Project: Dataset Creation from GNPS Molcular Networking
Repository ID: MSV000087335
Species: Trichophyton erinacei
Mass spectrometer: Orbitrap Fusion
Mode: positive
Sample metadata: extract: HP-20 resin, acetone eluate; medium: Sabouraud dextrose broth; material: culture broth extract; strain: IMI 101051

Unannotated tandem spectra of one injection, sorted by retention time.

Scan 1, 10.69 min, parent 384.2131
197.1620 35
211.1771 42
239.1641 227
254.1571 40
271.2121 195
271.9520 45
299.1070 266
300.0620 36
310.2061 334
311.1130 43
339.3040 80
366.2801 116
367.1981 999
368.0940 165

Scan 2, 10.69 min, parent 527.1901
241.1241 61
270.2751 103
371.1540 57
380.1431 177
381.1380 61
399.1920 57
408.1181 154
411.1880 47
412.1880 59
430.1681 210
452.1550 90
453.1380 47
456.0810 110
461.2251 45
470.1851 43
473.2350 52
481.2711 61
482.1620 156
483.2570 80
491.2180 62
492.1320 57
498.2691 77
499.2040 999
500.1701 331
508.1620 106
509.1771 822
510.1720 405
511.3210 51

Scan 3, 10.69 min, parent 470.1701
373.1160 133
374.0401 37
385.1911 62
397.1251 33
399.1440 88
413.1660 70
425.2020 47
442.1831 999
443.2090 306
452.1310 330
453.2491 82

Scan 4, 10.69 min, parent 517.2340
231.1891 85
234.2781 45
242.9780 35
269.2230 56
270.0600 31
287.1641 393
287.9560 52
317.9900 31
346.8251 32
353.1400 40
389.0480 33
391.1501 122
398.0100 56
431.2101 34
442.1620 188
443.0950 139
446.2531 86
472.1461 184
473.2851 41
474.1390 116
489.0700 34
499.1030 353
500.1260 999
501.1931 207

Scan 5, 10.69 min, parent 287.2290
100.1050 59
129.0641 94
174.1241 306
175.1031 33
223.2780 91
241.1761 999
242.1161 208
269.1981 770
270.1511 103

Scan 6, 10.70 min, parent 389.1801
204.1121 152
205.0271 53
218.0480 153
245.1541 104
258.0510 170
260.0630 174
270.1390 69
274.9361 84
277.0811 77
286.1601 327
287.0680 106
302.1841 58
314.1290 350
315.0181 108
323.1931 293
325.2000 104
331.0081 65
342.1651 122
343.1471 348
344.1821 211
346.2780 57
353.2580 96
360.2101 283
361.1841 276
362.1550 155
370.1971 204
371.1750 999
372.1110 407

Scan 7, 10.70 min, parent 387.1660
222.1290 88
225.0360 86
243.1070 72
244.0971 123
246.0161 84
256.1001 172
273.0030 71
274.1790 83
275.1771 72
277.1160 85
297.0590 70
314.0960 98
323.2010 96
328.1610 104
331.9510 116
341.1220 239
342.0680 649
343.1021 146
344.0620 101
345.1131 102
346.1180 74
351.0970 135
351.9791 84
357.0930 73
359.1201 472
360.1561 788
369.1651 999
370.1641 523

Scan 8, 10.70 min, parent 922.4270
426.3501 31
454.2461 57
469.2171 151
483.0951 37
537.2550 33
564.2090 53
582.3051 74
594.2190 46
611.3470 39
621.2681 37
635.3301 58
639.3381 68
653.3680 126
707.3000 76
723.3340 114
724.3801 70
752.4540 114
753.3370 48
791.3401 54
794.3680 85
809.3280 139
851.3500 42
886.4280 33
894.4421 501
895.4081 143
904.4050 999
905.4301 373
906.0881 46

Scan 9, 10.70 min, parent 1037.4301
469.2921 88
483.1790 45
525.2380 39
537.3130 72
553.4100 34
569.2610 390
570.3521 87
582.2280 37
639.2610 48
724.3171 259
725.3391 140
734.3000 168
735.3571 54
752.3260 999
753.3110 309
904.3721 33
922.3021 82
1019.3290 49

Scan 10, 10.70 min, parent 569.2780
171.1661 67
173.0560 44
286.1551 999
287.0380 104
397.1951 44
454.1741 105
455.1761 39
551.2990 35

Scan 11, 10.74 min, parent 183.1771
70.0661 52
127.0701 183
138.1541 979
139.1751 86
155.1021 999
156.0910 108

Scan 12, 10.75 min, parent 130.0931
71.8340 266
84.0020 999

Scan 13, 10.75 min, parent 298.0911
130.1501 686
144.0051 40
169.0440 31
199.0101 36
212.0691 37
215.0721 39
225.1190 82
226.1650 34
228.1530 36
235.1411 50
237.0701 61
238.0770 42
239.0451 30
251.2401 124
252.1030 290
253.0861 159
254.1261 81
255.0541 92
256.1001 175
267.0821 32
268.1310 54
269.1781 189
270.1441 591
271.1070 117
279.0731 135
280.1351 999
281.1131 100

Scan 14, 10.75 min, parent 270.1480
132.1281 223
139.0240 40
153.1441 32
158.0771 33
159.0891 87
225.1221 610
226.0851 158
241.1611 57
242.2661 33
252.1281 428
253.0871 999
254.0551 238

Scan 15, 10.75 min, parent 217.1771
69.9981 264
120.1041 180
172.1281 999
173.0971 134
189.1281 210
190.0931 43
199.1301 37

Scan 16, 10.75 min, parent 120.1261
91.0700 122
92.9961 999
103.1710 558
104.1641 111

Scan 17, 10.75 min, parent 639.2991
285.9960 60
342.2041 71
370.2881 55
396.2410 42
424.2780 83
469.1941 153
508.1650 31
511.1710 62
512.2551 41
526.2100 138
537.2600 52
540.2281 71
568.3051 33
569.3101 30
594.2120 64
611.3110 999
612.2120 182
621.3000 977
622.3170 205
623.0580 34

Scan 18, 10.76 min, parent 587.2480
393.2610 177
422.8611 226
442.1310 125
471.1620 177
472.2821 205
473.2010 132
488.1660 142
508.9391 150
513.2400 146
521.1930 216
523.0161 296
530.9051 299
532.2850 172
540.2340 331
542.2881 191
543.3381 312
544.1041 150
550.1570 287
551.4041 303
552.1940 129
555.1251 127
558.2551 437
559.2340 270
568.2090 999
569.1711 770
570.0301 359
570.9960 156
578.8060 146

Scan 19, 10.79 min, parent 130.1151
84.0090 722
85.2050 999
103.0140 477
112.2261 476
116.9250 531

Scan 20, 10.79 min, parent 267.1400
167.1311 35
169.1581 63
170.0221 60
195.0960 38
207.0911 75
211.1001 188
221.0610 182
222.2251 30
223.0621 999
223.9551 37
238.1031 55
239.1581 279
249.1230 711
250.0041 34

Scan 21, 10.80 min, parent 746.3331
286.0810 101
303.1021 98
374.9390 110
422.0700 96
479.1671 109
490.1750 111
559.0981 104
573.2190 101
602.3041 121
614.1501 93
631.2211 472
632.2760 155
647.3021 148
648.1630 125
649.3320 185
650.1620 99
689.3771 145
701.2120 210
703.2740 148
707.0260 102
709.4051 273
710.4191 212
717.1421 144
718.2210 668
719.3520 157
727.3411 999
728.2161 799
729.3511 223

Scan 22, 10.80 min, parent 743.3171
476.3000 89
524.2070 73
534.1820 102
542.2790 123
582.2990 131
610.0650 110
613.2241 112
647.0851 98
652.2400 127
654.3810 92
672.2560 105
677.3101 149
678.9841 132
689.2731 129
690.0580 103
696.0671 162
697.2211 102
699.3220 80
700.1780 255
702.2020 123
707.2651 315
708.3391 201
716.2651 138
720.6520 143
725.3431 999
726.2911 679
729.7950 92
734.5781 137

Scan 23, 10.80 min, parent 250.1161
139.1181 194
167.0731 198
193.1111 329
194.0201 33
203.9981 41
221.1221 999
222.0631 300

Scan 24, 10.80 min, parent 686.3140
437.3470 49
470.1190 49
479.0330 68
485.3030 55
521.3770 55
540.0190 57
571.1800 204
582.2250 58
593.0900 67
599.7430 57
609.9750 77
617.1110 70
621.2731 98
631.3160 63
640.5320 175
642.2720 137
649.1140 111
650.0970 66
651.1931 338
654.6670 59
659.0231 244
660.9611 81
667.2801 320
668.2311 999
669.2080 609
670.2690 75
676.3960 90
677.8611 106

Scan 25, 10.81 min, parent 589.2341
181.0380 30
278.1150 93
284.0320 33
306.1540 107
390.9961 95
392.2510 31
406.1350 33
419.1901 752
420.1820 55
428.2251 45
479.0421 34
515.3411 40
518.1790 61
531.2411 49
532.2120 999
533.1971 170
545.2191 31
560.2231 106
561.3310 146
570.1610 69
571.2480 80
572.3071 44

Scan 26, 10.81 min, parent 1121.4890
439.2040 131
540.2500 161
625.1610 157
635.2211 96
653.3270 131
697.2590 99
707.1300 102
721.4351 113
775.3200 120
834.2500 94
835.2081 115
836.4430 100
852.2090 207
853.3901 205
894.3100 99
922.4800 249
933.4630 148
951.3930 229
975.4500 96
1008.4891 220
1009.2660 108
1032.5410 152
1077.3041 164
1078.3771 221
1093.4840 523
1094.5090 383
1103.3771 999
1104.4410 920

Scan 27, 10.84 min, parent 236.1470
121.0870 38
134.0721 113
148.0701 52
162.1311 36
172.0961 78
180.0961 59
190.1640 999
191.1381 123
194.1541 136
208.1581 154

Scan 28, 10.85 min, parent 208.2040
80.0651 32
106.1321 87
118.0381 36
122.1051 97
134.0771 66
136.1261 63
139.9870 39
148.0861 400
152.0691 999
160.1540 205
162.1721 156
166.0561 311
172.1421 43
178.1171 103
190.1270 511

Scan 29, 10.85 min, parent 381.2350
183.1271 33
211.1901 50
268.0961 112
353.2431 999
354.1660 144

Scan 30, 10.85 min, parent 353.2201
138.0880 34
183.1411 249
211.1421 661
251.1981 57
256.2260 66
266.1731 43
268.1701 999
268.9881 58
325.2031 70
335.1761 70

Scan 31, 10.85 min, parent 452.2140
279.0031 131
289.0811 79
304.1660 76
310.2151 110
337.0261 107
338.1110 120
339.3201 205
340.0850 129
349.3311 122
353.2301 109
355.1060 103
367.0930 80
381.1610 139
383.2721 617
384.2811 112
392.2101 86
404.0710 94
406.2850 140
407.2461 184
422.1830 126
423.1660 467
424.3170 798
425.1920 378
428.0461 80
433.0861 753
434.1731 999
435.1011 366
435.9980 144

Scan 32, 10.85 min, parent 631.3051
243.0680 155
261.1530 187
283.2350 169
287.1371 311
305.1980 245
331.1500 166
349.1701 292
375.1310 316
393.1400 458
411.1920 162
419.2620 155
437.1931 391
455.2231 121
481.1731 299
499.2650 353
505.3170 215
516.3840 128
525.2580 173
543.2930 768
564.4620 137
587.3181 999
595.2261 131
601.3281 195
602.2010 155
612.2360 726
613.2300 826
614.1611 153
621.8190 216

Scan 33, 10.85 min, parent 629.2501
369.0280 118
402.1880 153
440.2341 143
467.1381 201
474.6511 186
483.1631 188
484.3300 191
503.0961 234
513.2880 128
514.0781 293
515.1090 203
526.1780 146
539.1120 240
557.0690 155
558.2420 192
562.0920 117
583.1031 141
584.2190 160
588.2090 149
592.1140 134
594.2291 195
600.1120 120
601.3450 237
602.2761 233
610.1661 999
611.3491 641
612.1380 190
613.2441 170

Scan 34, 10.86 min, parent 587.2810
239.1050 116
243.1950 141
244.2351 112
349.0370 197
393.2540 485
397.9731 155
411.2650 130
418.2050 161
425.1081 111
437.2921 293
455.2900 192
471.1411 162
473.1750 177
489.2320 119
499.2061 398
522.0540 128
525.5411 148
527.1830 119
540.3021 337
542.3190 223
543.2820 312
550.4171 206
551.1671 180
558.1960 311
559.1971 380
568.1951 821
569.1271 999
570.0270 162

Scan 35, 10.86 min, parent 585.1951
339.2380 125
381.1080 156
396.1421 117
418.3231 118
421.1281 131
438.1771 117
455.2440 129
459.1901 167
469.0930 316
470.9980 125
472.1010 133
473.2500 125
506.4521 176
519.4091 329
538.2690 147
539.2101 217
541.0390 125
542.2131 243
548.1840 157
549.3221 149
550.1610 121
556.1871 273
557.1451 332
558.1821 446
566.2820 912
567.2070 999
568.2161 943
569.3781 188

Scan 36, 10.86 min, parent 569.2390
171.0661 41
286.1681 999
287.1511 186
366.0760 35
392.1011 40
399.2551 57
454.2381 48
455.1840 56
506.1960 122
533.1851 46
540.2701 43
550.3680 95
551.1260 114
552.2980 54

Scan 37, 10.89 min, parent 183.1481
70.0341 49
127.1311 196
138.1401 999
139.1651 42
155.1310 978
156.1060 59

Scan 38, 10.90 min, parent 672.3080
318.1561 70
403.2171 42
431.2501 81
457.2090 93
488.2301 62
502.2291 80
541.3030 37
559.2560 220
560.2281 34
573.2911 35
599.3510 34
601.2640 172
627.3320 80
644.3021 726
645.3521 143
654.3420 999
655.3340 217

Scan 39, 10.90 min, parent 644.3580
273.1831 39
335.1400 130
344.1500 44
386.2970 48
429.2150 113
430.2301 45
431.1391 48
457.2621 447
458.2610 96
514.2581 474
515.3290 79
531.1741 73
542.3721 199
543.3140 37
559.2471 315
560.3481 117
570.2930 814
571.2380 239
573.2711 114
574.3851 44
599.2791 188
600.5021 57
601.3100 555
602.2841 86
626.3580 69
627.3260 999
628.2480 185

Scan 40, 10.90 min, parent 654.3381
255.1080 106
337.2681 95
368.1981 116
377.0531 370
396.2171 494
397.0851 108
439.1381 138
449.1571 270
453.1911 174
467.2371 622
468.1880 166
496.2771 240
497.2160 93
506.2160 544
507.3010 443
508.2650 132
524.3110 233
535.2491 230
541.2310 306
542.1570 130
580.1340 144
583.2880 121
584.2480 141
625.2701 107
626.3921 491
627.3370 120
636.3441 999
637.2610 334

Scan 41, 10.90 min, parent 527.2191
213.1191 68
241.1341 79
269.1421 50
270.1450 84
371.1641 57
380.1301 268
381.0960 46
399.0981 67
408.1211 227
413.1421 66
430.1681 209
452.1870 143
453.1541 49
456.1790 48
461.1891 226
462.1651 68
470.1871 62
481.1331 80
482.2060 269
483.1420 57
491.2110 135
498.1620 46
499.2261 999
500.2080 277
508.2301 72
509.2180 799
510.1981 373
511.1230 55

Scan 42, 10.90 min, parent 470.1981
373.0970 123
385.1581 79
399.1780 126
400.1660 37
413.1611 82
425.1781 42
442.2270 999
443.1960 233
452.1601 306
453.1601 50

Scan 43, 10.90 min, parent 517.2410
231.1220 69
270.0720 140
271.1801 49
287.1010 216
328.0320 51
345.1541 50
353.2131 43
370.1371 58
389.1140 59
391.0991 106
398.2040 70
402.1331 42
442.1170 156
443.2200 222
446.1980 75
472.1470 94
473.1281 36
498.1180 94
499.2151 271
500.1960 999
501.3321 248

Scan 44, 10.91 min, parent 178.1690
94.0661 76
110.0771 92
118.1221 79
122.0931 999
136.1280 312
150.0910 246
160.1131 105

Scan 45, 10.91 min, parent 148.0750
67.0010 74
93.0520 125
103.0941 221
106.0271 587
107.0731 105
118.9661 129
120.0990 999
121.1420 233
125.0670 52
133.0641 155
143.0991 48

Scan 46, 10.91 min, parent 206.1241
120.0050 47
121.0710 37
122.0811 114
136.0541 54
138.0311 72
148.1191 999
149.1131 51
150.0980 53
160.0671 157
161.1261 42
162.1561 535
163.0880 39
164.0801 130
175.9680 59
177.2091 247
178.1900 620
179.1331 191
187.0561 77
188.1011 187
189.0271 67

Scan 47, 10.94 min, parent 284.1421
86.1061 82
130.1260 52
171.0661 209
195.1250 67
211.1101 100
213.1501 33
222.1891 30
223.1211 47
235.0420 136
236.1841 63
237.1631 426
238.0751 111
239.1201 999
240.0391 147
241.1251 48
247.0651 72
254.0001 48
255.1541 162
256.1590 126
257.1391 133
265.0431 124
266.0590 104
267.1111 67

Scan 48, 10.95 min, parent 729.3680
431.2211 44
514.2731 53
559.3560 47
601.2510 65
616.2920 77
627.3210 34
701.4120 336
702.3770 93
711.3171 999
712.2661 309
712.9060 54

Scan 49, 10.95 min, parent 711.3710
396.2031 62
406.2751 86
434.1750 349
435.1831 88
453.1710 173
496.2050 45
506.2241 150
524.3000 97
553.2371 671
554.2170 128
564.2410 141
569.2210 84
580.3141 53
581.2791 362
582.1470 118
592.2260 50
598.2281 272
599.1340 80
600.4111 48
640.2971 217
641.3110 53
666.5480 55
675.3450 63
682.3260 186
683.3481 631
684.3110 177
693.3101 999
694.2670 377

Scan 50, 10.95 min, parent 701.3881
335.1880 55
344.1161 69
367.1801 106
429.1750 31
443.2460 76
457.2811 105
458.0800 47
463.3350 36
486.2811 154
505.2061 141
514.2421 999
515.2950 222
516.2440 32
589.1871 52
598.1871 125
599.3021 158
616.2651 199
617.2520 60
627.3260 470
628.4280 124
640.2731 84
656.3240 65
657.3200 108
683.3760 54
684.2791 498
685.2421 121

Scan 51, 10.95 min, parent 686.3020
319.0620 82
450.1720 77
456.0710 74
498.1660 91
522.1641 107
541.0770 147
558.1130 76
572.1020 186
584.2261 145
589.2290 273
601.5851 243
605.3250 90
615.3301 83
618.2900 74
641.2370 117
642.3431 122
643.1880 140
644.3030 124
650.0870 127
651.3260 155
657.2961 203
658.2441 316
667.3200 600
668.2151 999
669.2391 567
670.3500 189
676.1600 88
677.7200 97
